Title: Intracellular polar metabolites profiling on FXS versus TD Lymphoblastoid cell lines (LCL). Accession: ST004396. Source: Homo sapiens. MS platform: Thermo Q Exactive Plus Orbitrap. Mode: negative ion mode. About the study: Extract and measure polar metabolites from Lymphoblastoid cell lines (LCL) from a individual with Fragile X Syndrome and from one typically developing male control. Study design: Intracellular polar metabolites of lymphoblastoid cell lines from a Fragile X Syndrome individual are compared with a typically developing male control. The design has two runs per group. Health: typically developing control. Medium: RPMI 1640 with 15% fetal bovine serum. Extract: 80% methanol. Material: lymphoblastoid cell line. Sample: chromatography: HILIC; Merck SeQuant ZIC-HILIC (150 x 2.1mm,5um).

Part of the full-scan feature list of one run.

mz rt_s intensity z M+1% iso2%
115.075 613 2.9e6 - - -
132.056 613 6.8e5 - - -
89.023 615 2.6e6 - - -
123.027 615 8.8e5 1 7 -
184.985 616 1.6e6 1 3 -
421.066 616 7.9e5 - - -
107.035 619 2.5e6 1 5 -
109.040 619 1.1e6 1 6 -
132.056 619 1.1e6 1 6 -
148.051 619 6.1e5 1 7 -
131.035 619 5.8e5 - - -
122.035 619 5.2e5 - - -
163.062 619 4.7e5 - - -
115.075 620 3.0e6 - - -
96.968 622 1.3e7 - - -
149.008 623 3.0e6 1 5 -
98.966 625 8.2e5 - - -
78.958 626 2.5e6 - - -
96.968 631 1.1e7 - - -
157.122 631 6.7e6 - - -
115.075 631 3.1e6 - - -
93.033 631 1.1e6 - - -
109.040 631 8.8e5 - - -
168.980 631 7.4e5 - - -
132.056 631 7.1e5 - - -
98.966 632 9.8e5 - - -
96.959 634 2.6e6 - - -
94.979 635 1.1e6 - - -
123.027 635 7.5e5 - - -
133.013 636 4.9e5 - - -
166.974 639 8.0e5 1 4 -
88.987 642 2.1e6 1 2 -
106.040 644 1.9e6 - - -
96.959 645 5.8e6 - - -
94.979 645 1.2e6 - - -
305.069 645 7.5e5 - - -
114.055 645 5.7e5 1 7 -
611.146 645 2.4e6 1 25 9
122.024 648 1.1e7 - - -
96.968 648 7.4e6 - - -
128.034 648 1.5e6 - - -
98.966 648 8.3e5 - - -
482.962 648 4.2e6 1 11 3
98.955 650 7.9e5 - - -
504.931 650 7.8e5 1 22 15
194.936 650 7.4e5 - - -
96.959 654 1.8e7 - - -
194.927 654 7.3e6 - - -
78.958 654 1.3e6 - - -
196.923 654 6.9e5 - - -
106.040 655 2.8e6 - - -
89.023 655 2.4e6 - - -
109.040 655 1.0e6 - - -
132.056 655 8.3e5 - - -
96.959 658 1.5e7 - - -
115.075 661 3.0e6 - - -
129.018 661 7.5e5 1 8 -
123.027 661 6.6e5 - - -
96.968 663 6.0e6 - - -
173.008 663 1.7e6 1 6 -
129.091 663 1.3e6 - - -
111.008 664 1.3e6 - - -
338.989 667 1.3e6 1 8 3
481.978 667 1.0e6 1 12 3
191.019 668 2.2e7 1 7 1
109.039 668 8.4e5 - - -
96.968 673 5.0e6 - - -
93.033 673 1.1e6 - - -
78.958 676 9.9e5 - - -
122.024 677 9.1e6 1 7 1
129.091 677 1.3e6 - - -
114.055 677 6.3e5 - - -
106.040 679 2.7e6 - - -
109.039 679 7.6e5 - - -
96.968 680 4.8e6 - - -
129.091 687 1.4e6 - - -
123.027 687 5.8e5 - - -
98.966 687 5.4e5 - - -
106.040 693 3.2e6 - - -
109.040 695 9.3e5 1 7 -
132.056 695 9.3e5 1 8 -
106.040 701 4.4e6 - - -
109.040 701 1.3e6 - - -
132.056 701 1.1e6 - - -
83.024 701 1.1e6 - - -
93.033 701 1.0e6 - - -
121.028 701 7.7e5 - - -
122.035 701 6.4e5 - - -
131.035 701 6.1e5 - - -
136.051 701 5.7e5 - - -
91.029 701 5.6e5 - - -
121.051 701 4.7e5 - - -
78.958 705 7.7e5 - - -
521.985 707 6.9e5 1 12 4
115.075 709 3.1e6 - - -
93.033 714 1.0e6 - - -
109.040 715 1.1e6 - - -
123.027 718 4.8e5 - - -
96.968 722 3.3e6 - - -
109.040 722 1.1e6 - - -
106.040 724 4.0e6 - - -
107.035 724 2.4e6 - - -
132.056 724 1.2e6 1 8 -
145.051 724 1.0e6 - - -
148.051 724 5.9e5 - - -
131.035 724 5.5e5 - - -
122.035 724 5.4e5 - - -
163.062 724 5.1e5 1 7 -
89.023 725 2.3e6 - - -
78.958 725 6.5e5 - - -
114.055 725 6.3e5 - - -
136.051 725 4.8e5 1 5 -
93.033 733 9.8e5 - - -
123.027 733 5.5e5 1 7 -
114.055 734 5.3e5 1 8 -
106.040 744 1.7e6 - - -
129.091 746 1.3e6 - - -
106.040 749 3.1e6 - - -
109.039 749 8.4e5 - - -
132.056 749 7.1e5 - - -
123.027 749 5.4e5 - - -
93.033 755 1.0e6 - - -
114.055 755 5.6e5 - - -
320.063 756 9.3e6 1 12 2
302.052 756 2.4e6 1 13 2
240.051 756 4.8e5 1 10 1
78.958 758 5.4e5 - - -
115.075 759 3.0e6 - - -
89.023 759 2.2e6 - - -
129.091 760 1.3e6 - - -
93.033 760 1.0e6 - - -
116.927 763 4.7e5 - - -
123.027 771 5.4e5 - - -
114.055 772 6.0e5 - - -
109.040 774 7.0e5 - - -
121.028 781 7.7e5 - - -
173.104 784 1.7e6 1 7 -
78.958 784 4.8e5 - - -
116.927 785 5.4e5 - - -
129.091 787 1.3e6 - - -
89.023 788 2.1e6 - - -
114.055 788 5.9e5 1 6 -
132.056 788 5.6e5 - - -
123.027 790 5.2e5 - - -
93.033 798 1.0e6 - - -
106.040 800 2.7e6 - - -
116.927 803 6.9e5 - - -
116.927 807 7.2e5 - - -
106.040 810 2.5e6 - - -
123.027 810 4.7e5 - - -
129.091 814 1.3e6 - - -
112.936 817 6.0e5 - - -
106.040 819 3.6e6 - - -
107.035 819 2.1e6 - - -
109.040 819 1.1e6 - - -
132.056 819 1.1e6 1 9 -
145.051 819 8.7e5 - - -
122.035 819 5.5e5 - - -
148.051 819 5.5e5 - - -
131.035 819 5.2e5 - - -
136.051 819 4.8e5 - - -
83.024 823 7.5e5 - - -
129.091 829 1.3e6 - - -
123.044 829 1.1e6 - - -
106.040 831 2.4e6 - - -
89.023 833 2.0e6 - - -
121.028 833 7.5e5 - - -
114.055 833 5.2e5 - - -
106.040 839 3.2e6 - - -
107.035 839 1.9e6 1 5 -
145.051 839 8.3e5 1 6 4
131.035 839 5.1e5 - - -
148.051 839 4.8e5 1 6 -
115.075 850 3.1e6 - - -
114.055 850 5.2e5 - - -
106.040 854 2.0e6 - - -
109.040 866 7.2e5 - - -
114.055 870 4.6e5 - - -
106.040 873 2.6e6 - - -
129.091 873 1.3e6 - - -
109.040 873 9.9e5 - - -
89.023 880 2.2e6 - - -
129.091 882 1.3e6 - - -
134.894 886 5.1e5 - - -
134.894 895 6.0e5 - - -
114.055 895 5.4e5 - - -
106.040 896 2.1e6 - - -
129.091 898 1.3e6 - - -
123.044 898 1.2e6 - - -
109.040 898 8.8e5 - - -
132.056 898 6.9e5 - - -
96.968 899 1.6e6 - - -
134.894 899 7.9e5 - - -
194.905 902 1.4e6 - - -
129.091 904 1.2e6 - - -
122.024 908 5.4e6 - - -
129.091 908 1.3e6 - - -
89.023 909 2.0e6 - - -
115.075 911 3.0e6 - - -
106.040 912 3.0e6 - - -
